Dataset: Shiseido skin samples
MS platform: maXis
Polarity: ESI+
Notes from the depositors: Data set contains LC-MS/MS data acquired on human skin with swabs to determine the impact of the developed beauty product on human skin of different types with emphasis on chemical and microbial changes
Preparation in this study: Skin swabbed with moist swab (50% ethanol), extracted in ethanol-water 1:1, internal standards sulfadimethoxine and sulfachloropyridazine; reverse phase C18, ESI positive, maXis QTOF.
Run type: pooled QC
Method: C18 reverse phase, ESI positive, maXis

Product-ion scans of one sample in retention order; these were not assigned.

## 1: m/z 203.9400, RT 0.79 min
143.030|22, 161.957|22, 167.015|14, 172.063|33, 177.010|20, 183.962|34, 184.967|100, 185.974|25

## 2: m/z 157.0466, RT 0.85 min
84.961|4, 95.088|8, 102.092|9, 114.044|8, 120.984|6, 135.962|7, 157.047|100

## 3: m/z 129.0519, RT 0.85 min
107.743|2, 129.051|100

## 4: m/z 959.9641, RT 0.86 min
140.107|4, 148.901|4, 153.883|4, 221.055|4, 380.915|4, 610.974|18, 696.709|13, 717.018|4, 731.333|4, 732.581|27, 741.186|8, 741.416|7, 806.242|22, 842.169|20, 877.592|13, 905.708|12, 915.939|8, 940.996|17, 949.982|16, 953.375|4, 957.983|46, 959.968|100

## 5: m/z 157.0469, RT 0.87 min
102.976|5, 139.110|4, 157.047|100

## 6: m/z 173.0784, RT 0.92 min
151.035|5, 156.973|16, 161.064|8, 173.078|100

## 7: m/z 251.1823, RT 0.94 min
94.063|10, 101.043|7, 101.061|3, 115.868|2, 127.151|10, 145.020|10, 180.919|8, 191.021|10, 198.929|13, 214.915|9, 214.964|9, 216.944|27, 232.917|2, 232.974|14, 234.950|100, 235.001|11, 235.133|10

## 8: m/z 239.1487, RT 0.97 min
89.062|55, 117.093|49, 131.089|31, 164.075|32, 177.003|21, 191.132|29, 195.127|62, 215.034|45, 221.096|22, 221.152|30, 221.920|35, 223.118|100, 223.742|8

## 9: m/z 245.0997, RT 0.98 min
112.990|6, 116.934|14, 131.092|6, 164.985|7, 170.959|4, 203.037|12, 203.980|7, 230.918|7, 245.100|100

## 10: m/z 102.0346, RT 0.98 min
84.959|100, 96.704|4, 97.028|31

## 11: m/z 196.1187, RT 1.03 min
107.068|24, 116.016|20, 118.990|16, 128.995|14, 133.092|19, 133.109|20, 151.095|40, 161.075|21, 172.123|19, 174.972|19, 176.979|52, 178.983|28, 179.022|15, 179.093|100, 180.096|21

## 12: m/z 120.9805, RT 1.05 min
84.960|100, 85.044|2, 88.027|12, 91.026|10, 102.968|6, 103.023|6, 120.981|22

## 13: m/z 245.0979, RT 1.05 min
129.050|4, 167.066|10, 203.033|56, 223.073|10, 227.200|10, 229.015|11, 243.025|16, 243.256|3, 245.101|100

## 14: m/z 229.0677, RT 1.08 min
113.060|23, 192.942|34, 229.066|100

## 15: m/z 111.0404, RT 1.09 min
91.027|82, 97.029|100, 99.014|75, 100.025|96, 106.036|67

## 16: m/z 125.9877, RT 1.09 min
99.003|100

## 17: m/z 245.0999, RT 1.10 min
84.086|14, 150.851|2, 183.168|8, 198.961|17, 209.151|8, 216.958|8, 245.099|100

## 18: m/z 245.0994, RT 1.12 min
163.022|10, 198.990|7, 203.036|9, 238.153|11, 245.098|100

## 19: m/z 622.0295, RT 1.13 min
159.889|2, 181.905|2, 225.935|7, 228.908|11, 267.242|8, 269.942|6, 270.131|6, 333.958|11, 385.842|6, 420.869|9, 432.290|11, 450.985|8, 455.989|4, 517.489|8, 537.922|3, 540.005|9, 540.747|2, 558.014|5, 560.781|7, 572.434|8, 619.099|6, 622.032|100

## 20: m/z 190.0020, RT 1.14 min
84.960|46, 125.982|25, 130.087|29, 142.983|23, 162.009|100, 190.003|22

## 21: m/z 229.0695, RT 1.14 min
107.086|23, 107.941|3, 130.166|14, 158.979|10, 168.038|12, 181.947|13, 182.981|11, 193.055|3, 202.049|30, 207.058|9, 209.980|9, 212.028|12, 229.067|100

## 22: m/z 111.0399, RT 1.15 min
86.910|6, 90.524|53, 91.025|58, 98.511|100, 99.532|58, 100.171|20, 108.536|41

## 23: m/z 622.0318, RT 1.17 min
154.969|10, 214.905|13, 247.925|23, 289.941|10, 331.947|7, 347.926|15, 349.073|3, 358.300|8, 361.879|15, 374.915|12, 427.876|11, 464.876|10, 474.089|3, 476.001|10, 492.563|2, 493.996|5, 497.179|5, 508.807|6, 536.299|9, 539.987|8, 574.298|3, 608.603|10, 619.282|2, 622.026|100

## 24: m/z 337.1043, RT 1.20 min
117.090|100, 205.778|16, 231.105|57, 239.224|77, 241.923|62, 315.144|73, 335.136|55, 335.209|65

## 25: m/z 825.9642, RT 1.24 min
129.055|11, 228.916|12, 277.907|15, 289.940|4, 358.902|11, 449.906|10, 449.944|8, 469.927|7, 471.950|9, 487.929|9, 520.215|17, 566.940|11, 581.925|15, 583.534|11, 634.256|12, 676.783|10, 687.731|21, 689.689|9, 693.957|52, 710.701|12, 722.730|10, 730.729|8, 776.666|7, 783.914|8, 785.904|6, 788.688|5, 823.049|14, 825.962|100

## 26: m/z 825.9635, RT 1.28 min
245.895|17, 248.888|6, 259.939|6, 262.793|3, 263.907|11, 314.934|9, 376.298|9, 384.255|4, 391.081|3, 447.919|9, 569.111|13, 581.942|10, 591.748|9, 596.198|4, 624.752|15, 635.979|9, 684.733|6, 690.684|20, 693.945|14, 730.333|3, 744.811|9, 761.756|14, 763.966|6, 768.769|11, 825.966|100

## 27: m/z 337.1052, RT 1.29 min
80.954|26, 88.958|26, 134.072|4, 173.157|25, 181.132|5, 235.234|6, 250.100|3, 266.898|27, 285.235|30, 293.178|14, 319.287|16, 337.109|100

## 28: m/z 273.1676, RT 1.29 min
90.981|19, 95.085|5, 140.125|11, 181.084|7, 195.046|18, 217.943|10, 234.015|15, 248.942|17, 256.904|8, 273.167|100

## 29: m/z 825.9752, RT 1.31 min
150.960|2, 169.075|2, 263.920|12, 264.906|6, 335.903|9, 339.941|10, 447.959|6, 491.325|4, 510.794|7, 510.933|10, 527.786|6, 547.940|7, 581.933|7, 581.978|8, 583.927|6, 586.810|7, 610.832|5, 668.866|7, 693.950|7, 706.262|4, 710.260|9, 711.223|5, 711.962|10, 741.053|4, 784.928|8, 823.012|7, 825.971|100

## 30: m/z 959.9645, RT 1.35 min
259.942|29, 350.973|20, 383.869|24, 475.982|14, 561.934|29, 659.944|14, 773.664|19, 786.618|15, 837.475|29, 888.114|24, 892.945|23, 899.787|14, 912.714|14, 957.980|25, 959.961|100

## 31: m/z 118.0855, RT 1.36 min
117.051|21, 118.086|100

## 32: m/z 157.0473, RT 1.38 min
84.959|6, 97.099|8, 102.090|10, 111.088|6, 115.071|4, 115.970|9, 120.979|6, 133.976|8, 157.046|100

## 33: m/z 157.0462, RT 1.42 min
102.972|9, 134.978|12, 135.945|9, 136.014|6, 157.046|100

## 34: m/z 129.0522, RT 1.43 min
110.066|9, 129.051|100

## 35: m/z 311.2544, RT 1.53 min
99.114|5, 147.866|6, 189.046|7, 197.218|12, 214.256|5, 224.912|20, 293.195|16, 311.257|100

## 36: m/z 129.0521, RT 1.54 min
118.905|2, 129.054|100

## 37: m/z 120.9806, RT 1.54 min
84.961|100, 88.022|16, 102.970|37, 120.982|64

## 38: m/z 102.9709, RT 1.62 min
79.016|25, 84.960|100, 88.022|16, 97.027|27

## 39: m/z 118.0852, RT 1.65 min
74.974|17, 118.085|100

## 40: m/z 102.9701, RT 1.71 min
84.960|100, 88.021|12, 97.027|28, 102.967|22

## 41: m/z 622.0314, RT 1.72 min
243.942|4, 245.939|10, 247.938|5, 289.939|12, 295.031|7, 305.239|6, 308.930|6, 331.960|6, 337.101|8, 352.817|6, 448.983|2, 455.992|5, 457.244|2, 464.872|7, 470.926|10, 477.990|5, 478.354|3, 517.886|8, 524.973|5, 528.785|10, 539.985|5, 541.007|8, 576.857|9, 585.720|8, 592.304|5, 622.030|100

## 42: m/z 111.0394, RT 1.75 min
97.029|15, 98.513|34, 99.532|100, 100.033|9, 108.536|10, 109.041|7

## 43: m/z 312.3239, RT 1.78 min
74.950|14, 85.105|100, 113.132|82, 121.081|48, 123.081|54, 141.170|46, 155.182|55, 165.094|65, 218.886|66, 223.056|71, 233.937|60, 267.177|60, 272.042|69, 273.171|51, 294.919|64, 301.092|59, 307.192|61, 307.229|40, 310.137|81

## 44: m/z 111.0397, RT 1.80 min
88.022|100, 90.946|29, 91.031|33, 97.051|9

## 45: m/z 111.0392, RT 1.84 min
79.017|62, 88.019|100, 97.031|25, 99.016|94

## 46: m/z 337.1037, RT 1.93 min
85.953|5, 108.043|26, 151.099|15, 258.897|18, 277.062|19, 294.877|17, 296.983|33, 300.944|13, 307.167|18, 317.934|6, 318.900|14, 335.024|4, 335.219|14, 337.104|100

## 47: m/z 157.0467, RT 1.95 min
102.088|14, 115.970|11, 120.981|8, 126.873|2, 138.991|8, 142.984|11, 152.153|2, 157.046|100

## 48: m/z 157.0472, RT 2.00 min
102.090|12, 102.971|11, 115.044|13, 133.018|9, 139.074|10, 139.117|10, 142.983|21, 150.949|3, 155.092|15, 157.047|100

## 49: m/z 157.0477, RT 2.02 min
78.186|2, 141.150|2, 145.494|12, 157.047|100

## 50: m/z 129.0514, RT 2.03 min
87.045|9, 127.533|10, 129.052|100

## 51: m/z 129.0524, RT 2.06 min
114.039|10, 129.052|100
